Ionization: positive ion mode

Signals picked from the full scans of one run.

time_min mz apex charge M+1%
17.27 689.664 3.0e1 - -
17.27 520.481 2.9e1 - -
17.27 526.436 2.1e1 - -
17.27 503.435 1.3e1 - -
17.28 550.534 5.0e1 - -
17.28 549.529 4.2e1 - -
17.28 391.296 2.3e1 - -
17.28 378.371 1.1e1 - -
17.28 449.385 9.1e0 - -
17.28 226.956 2.6e1 - -
17.28 584.503 2.1e1 - -
17.28 492.460 1.7e1 - -
17.28 377.326 9.8e0 - -
17.29 538.536 5.4e1 - -
17.29 662.665 5.3e1 - -
17.29 568.588 4.7e1 - -
17.29 705.692 2.6e1 - -
17.29 510.487 2.6e1 - -
17.29 583.605 2.5e1 - -
17.29 511.507 2.2e1 - -
17.30 610.624 5.9e1 - -
17.30 625.641 3.2e1 - -
17.30 546.506 3.1e1 - -
17.30 643.586 2.9e1 - -
17.30 587.530 2.4e1 - -
17.30 543.449 1.1e1 - -
17.31 668.648 3.2e1 - -
17.31 570.472 3.1e1 - -
17.31 663.652 2.8e1 - -
17.31 535.503 2.2e1 - -
17.31 545.487 2.2e1 - -
17.31 452.397 1.2e1 - -
17.31 469.945 8.1e0 - -
17.32 638.652 5.4e1 - -
17.32 536.525 4.5e1 - -
17.32 443.345 3.8e1 - -
17.32 522.510 3.2e1 - -
17.33 561.521 2.7e1 - -
17.33 730.720 2.2e1 - -
17.33 468.452 1.2e1 - -
